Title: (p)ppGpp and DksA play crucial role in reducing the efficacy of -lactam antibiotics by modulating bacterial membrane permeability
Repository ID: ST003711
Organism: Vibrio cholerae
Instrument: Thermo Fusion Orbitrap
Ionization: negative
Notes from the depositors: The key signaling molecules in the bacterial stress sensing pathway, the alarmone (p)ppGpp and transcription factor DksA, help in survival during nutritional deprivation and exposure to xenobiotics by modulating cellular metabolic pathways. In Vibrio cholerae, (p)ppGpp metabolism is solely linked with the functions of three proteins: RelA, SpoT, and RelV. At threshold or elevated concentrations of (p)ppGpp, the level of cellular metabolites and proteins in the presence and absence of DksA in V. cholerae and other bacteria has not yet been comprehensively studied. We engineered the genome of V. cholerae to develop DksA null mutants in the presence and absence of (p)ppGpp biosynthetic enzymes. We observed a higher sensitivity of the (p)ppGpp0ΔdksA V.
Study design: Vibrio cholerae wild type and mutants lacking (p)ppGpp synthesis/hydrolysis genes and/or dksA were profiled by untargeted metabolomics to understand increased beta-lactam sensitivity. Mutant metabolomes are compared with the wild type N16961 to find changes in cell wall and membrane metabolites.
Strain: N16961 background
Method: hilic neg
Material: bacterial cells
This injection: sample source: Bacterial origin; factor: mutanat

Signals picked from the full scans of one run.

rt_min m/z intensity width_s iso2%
6.35 554.3072 4.3e4 11 -
6.35 252.9522 4.3e4 9 -
6.35 236.9572 4.1e4 11 -
6.35 387.0101 4.0e4 11 -
6.35 216.9285 4.0e4 21 -
6.35 564.7893 3.7e4 16 -
6.35 113.0355 3.5e4 11 -
6.35 214.8919 3.5e4 20 -
6.35 98.9737 3.4e4 16 -
6.35 187.1088 3.3e4 11 -
6.35 526.8335 3.1e4 12 -
6.35 378.9815 2.7e4 12 -
6.35 537.0629 2.6e4 7 -
6.35 385.0657 2.4e4 11 -
6.35 390.9005 2.3e4 9 -
6.35 662.7664 2.2e4 12 -
6.35 726.8427 2.2e4 11 -
6.35 186.9649 2.0e4 12 -
6.35 688.8865 1.9e4 11 -
6.35 180.0877 1.9e4 7 -
6.35 460.0277 1.9e4 9 -
6.35 179.0560 1.8e4 12 -
6.35 229.0229 1.8e4 7 -
6.35 574.9355 1.7e4 9 -
6.35 198.9179 1.7e4 20 -
6.35 166.0145 1.5e4 21 -
6.35 605.9565 1.4e4 7 -
6.35 158.9253 1.4e4 9 -
6.35 710.8685 1.1e4 9 -
6.35 221.0667 9.6e3 20 -
6.35 624.8109 9.2e3 12 -
6.35 214.9963 9.1e3 21 -
6.35 282.9628 8.8e3 7 -
6.35 824.8195 8.6e3 9 -
6.35 748.8244 8.1e3 9 -
6.35 334.9342 7.9e3 9 -
6.35 266.9791 7.6e3 7 -
6.35 798.6997 7.2e3 11 -
6.35 125.0355 7.0e3 53 -
6.35 246.9502 7.0e3 21 -
